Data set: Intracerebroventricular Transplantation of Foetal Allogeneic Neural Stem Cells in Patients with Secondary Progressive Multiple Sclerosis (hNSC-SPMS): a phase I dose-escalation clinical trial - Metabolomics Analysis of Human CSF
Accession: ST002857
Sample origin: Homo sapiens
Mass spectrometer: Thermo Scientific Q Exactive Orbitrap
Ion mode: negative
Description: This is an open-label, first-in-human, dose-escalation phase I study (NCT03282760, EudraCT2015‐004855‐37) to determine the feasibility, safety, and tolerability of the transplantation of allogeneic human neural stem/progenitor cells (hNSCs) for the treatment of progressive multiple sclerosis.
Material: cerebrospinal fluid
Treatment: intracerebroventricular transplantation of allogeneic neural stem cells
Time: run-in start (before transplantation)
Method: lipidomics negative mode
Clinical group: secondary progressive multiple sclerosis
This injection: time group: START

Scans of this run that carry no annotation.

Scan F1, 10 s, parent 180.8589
180.858 100

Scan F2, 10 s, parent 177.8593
65.013 1; 106.040 1; 120.056 2; 145.889 1; 177.859 100

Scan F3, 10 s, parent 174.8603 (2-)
59.012 2; 71.012 2; 87.007 3; 92.927 1; 115.002 7; 116.927 1; 142.890 1; 174.860 100

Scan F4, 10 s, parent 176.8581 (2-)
94.924 1; 116.928 1; 119.060 1; 144.890 1; 176.858 100

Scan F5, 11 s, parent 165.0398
57.033 4; 59.012 13; 71.012 5; 72.992 4; 75.007 100; 85.028 3; 87.007 5; 89.023 3; 91.021 2; 93.000 4
99.008 6; 101.023 2; 129.018 9; 147.029 8; 149.009 67; 165.040 59

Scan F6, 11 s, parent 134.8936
59.012 2; 71.012 1; 72.992 2; 75.007 20; 89.023 1; 99.924 4; 117.018 1; 134.894 100

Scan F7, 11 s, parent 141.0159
59.012 100

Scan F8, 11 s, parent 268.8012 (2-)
92.927 100; 94.924 67; 150.886 8; 152.883 11

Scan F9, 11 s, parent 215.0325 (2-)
57.106 7; 59.012 15; 70.001 8; 71.012 7; 89.023 20; 91.433 6; 91.439 7; 94.924 100; 96.921 85; 182.859 67
203.541 8; 215.032 15

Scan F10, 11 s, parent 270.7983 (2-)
92.927 49; 94.924 100; 96.921 17; 152.883 10; 154.880 6

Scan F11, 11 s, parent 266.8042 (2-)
92.927 100; 150.886 11

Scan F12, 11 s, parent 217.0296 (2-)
50.046 24; 59.012 28; 59.942 27; 72.790 24; 75.007 29; 94.836 31; 94.924 41; 96.921 32; 100.542 27; 101.215 28
110.806 29; 135.029 100; 180.203 30; 191.791 29; 199.852 41; 207.351 30

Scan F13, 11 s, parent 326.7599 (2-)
92.927 100; 94.924 57; 150.885 14; 152.883 14; 208.845 5; 210.842 7

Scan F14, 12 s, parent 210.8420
92.927 94; 94.924 100; 152.883 2; 182.859 2

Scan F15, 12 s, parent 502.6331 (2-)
92.927 100; 94.924 55; 96.920 4; 116.971 12; 150.885 21; 152.883 24; 154.880 6; 208.845 7; 210.842 22; 212.839 6
266.804 8; 268.801 28; 270.798 12; 326.762 2

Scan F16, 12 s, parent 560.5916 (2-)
92.927 100; 94.924 41; 96.921 3; 116.972 5; 150.886 22; 152.883 16; 154.880 4; 208.845 12; 210.842 24; 212.838 4
232.889 3; 266.804 14; 268.801 45; 270.798 20; 291.633 2; 326.759 6; 328.756 3; 347.906 2; 365.890 2

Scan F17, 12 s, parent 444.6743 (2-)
59.012 7; 88.003 2; 88.967 3; 92.159 2; 92.927 100; 94.924 74; 96.921 8; 111.352 2; 116.971 81; 141.016 11
150.886 19; 152.883 28; 154.880 7; 177.315 2; 198.892 3; 198.975 4; 208.845 6; 210.842 22; 212.839 7; 266.805 4
268.801 22; 270.798 15

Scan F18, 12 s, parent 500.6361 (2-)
53.410 2; 92.927 100; 94.924 33; 150.886 33; 152.882 19; 208.845 19; 210.843 18; 242.962 3; 266.803 17; 268.801 24
287.047 3

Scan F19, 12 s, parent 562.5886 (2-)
92.927 85; 94.924 100; 96.921 9; 116.971 7; 117.147 3; 147.779 3; 150.886 15; 152.882 26; 154.880 7; 205.641 4
208.846 8; 210.842 17; 212.839 12; 214.836 4; 234.886 8; 266.804 7; 268.801 39; 270.798 37; 272.795 7; 326.761 4
328.757 7; 565.012 4

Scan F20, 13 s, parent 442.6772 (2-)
74.663 2; 86.223 2; 92.927 100; 94.924 39; 115.891 3; 150.885 24; 152.883 21; 167.984 2; 170.300 2; 208.844 13
210.842 13; 213.617 2; 266.804 13; 268.801 25; 280.024 2; 427.858 3

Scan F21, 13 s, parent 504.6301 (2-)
65.266 2; 92.927 60; 94.924 100; 96.921 13; 101.425 3; 116.971 12; 118.968 11; 129.811 2; 150.886 12; 152.882 23
154.880 9; 159.579 3; 176.928 3; 208.846 5; 210.842 11; 212.839 11; 242.978 2; 251.221 3; 258.849 5; 268.801 11
270.798 15; 272.794 7

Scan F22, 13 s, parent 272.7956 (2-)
92.927 72; 94.924 100; 96.921 50; 150.886 2; 152.883 6; 154.880 11

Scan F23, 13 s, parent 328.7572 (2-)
54.155 2; 54.285 2; 56.270 2; 59.013 2; 63.223 2; 68.562 2; 72.697 2; 85.539 3; 92.927 72; 94.924 100
96.921 19; 141.016 5; 150.885 6; 152.883 18; 154.880 7; 184.959 3; 210.842 8; 212.839 5; 223.903 2; 270.799 4

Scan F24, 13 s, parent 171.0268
89.023 100

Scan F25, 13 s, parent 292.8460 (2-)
92.927 96; 94.924 100; 150.886 3; 152.883 8

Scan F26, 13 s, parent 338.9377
92.927 100; 116.971 23

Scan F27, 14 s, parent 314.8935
92.927 100; 116.971 4; 150.885 4

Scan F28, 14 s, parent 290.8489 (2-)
59.012 6; 92.927 100; 127.000 6; 141.016 2; 150.886 7

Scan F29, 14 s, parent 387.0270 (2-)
59.012 55; 92.927 12; 94.924 16; 116.971 5; 141.016 100; 152.883 4; 210.842 2; 222.937 4

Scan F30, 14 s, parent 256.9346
92.927 100; 116.971 12

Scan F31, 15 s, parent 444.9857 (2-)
59.012 5; 89.041 2; 92.927 57; 94.924 48; 96.921 4; 113.866 2; 116.971 100; 141.016 13; 150.886 7; 151.528 2
152.883 14; 154.880 3; 198.892 6; 198.977 4; 208.844 4; 210.841 10; 212.839 3; 268.801 7; 270.650 2; 270.798 7
280.897 3; 314.233 2

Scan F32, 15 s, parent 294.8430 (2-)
87.007 7; 92.927 25; 94.924 100; 96.921 27; 127.000 3; 152.883 4; 154.879 6; 213.002 2; 234.984 2

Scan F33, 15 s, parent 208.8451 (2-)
59.012 7; 92.927 100; 127.000 4

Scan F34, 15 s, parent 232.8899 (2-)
92.927 100; 116.971 2

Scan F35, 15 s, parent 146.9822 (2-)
89.023 100

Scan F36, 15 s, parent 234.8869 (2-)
92.927 55; 94.924 100; 162.893 4; 176.900 3

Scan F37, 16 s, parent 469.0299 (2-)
59.012 46; 65.399 3; 81.563 4; 85.825 4; 90.836 4; 92.927 34; 93.752 4; 94.924 44; 96.921 6; 116.971 7
141.016 100; 150.886 6; 152.883 11; 168.923 4; 210.842 5; 212.840 10; 247.649 4; 268.801 12; 270.798 10; 346.977 4
418.014 5; 445.822 5

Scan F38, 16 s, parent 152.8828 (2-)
92.927 49; 94.924 100

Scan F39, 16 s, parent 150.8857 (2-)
92.927 100; 118.898 2

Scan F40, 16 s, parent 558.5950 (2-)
87.579 4; 92.927 100; 94.924 30; 113.939 3; 141.887 4; 150.886 27; 152.883 16; 190.562 4; 200.563 4; 208.845 20
210.841 12; 228.451 4; 266.804 38; 268.801 38; 326.760 5; 343.759 4; 419.166 4; 452.242 4

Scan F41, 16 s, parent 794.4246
92.927 100; 94.924 39; 140.130 12; 150.886 34; 152.883 21; 210.842 46; 266.804 42; 268.801 90; 270.798 48; 270.966 13
326.761 27; 328.757 14; 353.366 13; 385.276 12; 442.679 18; 444.675 23; 670.739 13

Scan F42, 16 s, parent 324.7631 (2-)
92.927 100; 94.924 7; 96.921 3; 102.955 9; 116.971 7; 150.886 10; 208.845 5

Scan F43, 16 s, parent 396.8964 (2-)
92.927 100; 94.924 2; 116.971 8; 150.885 6; 174.931 2; 232.889 4

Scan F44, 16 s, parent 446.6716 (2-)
92.927 75; 94.924 95; 96.921 19; 111.347 5; 116.971 22; 118.968 100; 141.016 18; 150.886 13; 152.883 14; 154.880 9
156.281 6; 164.643 8; 200.889 12; 200.972 6; 210.842 11; 212.838 9; 217.047 7; 268.801 6; 270.798 16; 274.522 6
310.707 6; 354.256 5

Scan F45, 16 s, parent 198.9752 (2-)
59.012 8; 92.927 3; 116.971 100; 117.054 7

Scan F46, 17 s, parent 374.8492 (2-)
60.492 3; 88.518 2; 92.153 6; 92.927 100; 94.924 91; 96.144 3; 116.971 3; 118.818 3; 150.886 4; 152.883 14
206.942 3; 210.841 21; 243.316 3; 248.952 4; 370.529 4

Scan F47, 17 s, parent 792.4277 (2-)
62.309 12; 63.969 11; 81.177 13; 92.927 100; 94.924 68; 98.043 13; 116.764 13; 150.886 22; 167.167 15; 266.804 53
268.801 52; 721.347 17

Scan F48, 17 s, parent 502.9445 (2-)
92.927 100; 94.924 21; 96.921 2; 116.971 34; 150.886 7; 152.883 7; 174.930 3; 198.892 6; 198.976 2; 207.230 2
208.845 2; 210.842 5; 256.851 4; 256.936 3; 266.805 3; 268.801 7; 270.799 4; 515.063 2

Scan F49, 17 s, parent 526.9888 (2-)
59.013 3; 69.004 2; 92.927 19; 94.924 14; 116.971 100; 141.016 14; 152.882 5; 198.891 11; 198.975 4; 210.842 6
222.937 3; 246.739 2; 268.802 3; 270.798 3; 280.896 7; 280.977 2; 362.772 2

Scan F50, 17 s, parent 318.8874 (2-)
92.159 2; 92.927 10; 94.924 100; 96.921 51; 118.969 3; 154.880 6

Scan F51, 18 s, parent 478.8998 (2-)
81.203 2; 92.927 100; 94.924 7; 116.971 10; 150.886 5; 190.890 2; 198.892 4; 200.135 2; 230.349 2; 232.891 5
256.851 6; 276.585 2; 277.457 2; 389.529 2; 422.913 2

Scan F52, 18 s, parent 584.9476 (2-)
58.987 3; 91.480 3; 92.927 100; 94.924 19; 116.971 58; 138.827 3; 141.016 6; 145.523 3; 152.883 5; 174.930 6
198.892 14; 198.975 5; 210.842 4; 235.611 3; 256.850 11; 256.934 12; 268.800 5; 270.798 7; 280.896 6; 303.779 4
327.866 3; 360.792 4

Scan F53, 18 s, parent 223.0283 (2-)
59.012 100; 141.016 30; 223.028 19

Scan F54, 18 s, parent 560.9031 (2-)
67.636 3; 68.069 2; 70.796 2; 77.035 3; 86.253 3; 92.927 100; 94.923 14; 116.971 13; 145.182 3; 150.886 9
152.883 6; 180.934 2; 198.892 6; 210.842 3; 211.691 3; 232.890 11; 246.982 3; 256.851 15; 268.800 6; 270.800 4
314.809 4; 381.721 3

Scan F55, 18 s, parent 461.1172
89.041 72; 92.927 100; 94.924 23; 116.971 62; 135.097 6; 141.016 6; 146.982 7; 160.885 6; 198.891 8; 281.016 25
339.006 11; 371.066 80; 398.827 6

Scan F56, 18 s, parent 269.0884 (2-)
89.023 33; 92.927 100; 94.924 66; 104.953 4; 118.968 3; 150.885 8; 152.883 10

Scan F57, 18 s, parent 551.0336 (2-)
59.012 28; 85.929 2; 92.927 13; 94.924 9; 116.971 9; 117.626 2; 141.016 100; 200.888 2; 210.842 2; 222.936 19
223.019 6; 246.982 3; 258.847 4; 304.940 10

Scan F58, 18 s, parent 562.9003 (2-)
91.529 4; 92.927 63; 94.924 100; 104.224 4; 116.971 15; 118.968 8; 143.343 4; 150.448 5; 150.886 5; 152.883 13
158.498 4; 198.891 7; 200.889 5; 234.886 18; 256.850 8; 258.849 15; 264.621 5; 268.802 7; 270.797 5; 316.808 7
456.813 5; 503.831 5

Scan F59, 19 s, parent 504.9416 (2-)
50.869 2; 51.300 3; 53.493 3; 75.899 3; 90.327 3; 92.927 39; 94.924 100; 116.971 30; 118.968 21; 150.886 5
164.899 3; 176.927 4; 198.891 6; 200.889 10; 258.849 13; 270.799 4; 441.062 3

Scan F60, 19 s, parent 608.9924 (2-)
59.012 5; 83.386 2; 92.927 19; 94.924 10; 111.916 3; 116.971 100; 141.016 21; 142.245 3; 157.809 3; 198.891 17
198.975 6; 201.300 3; 222.937 10; 258.847 3; 280.896 21; 280.979 7; 304.941 5; 316.807 3; 330.670 3; 362.899 3
366.815 3; 463.060 3
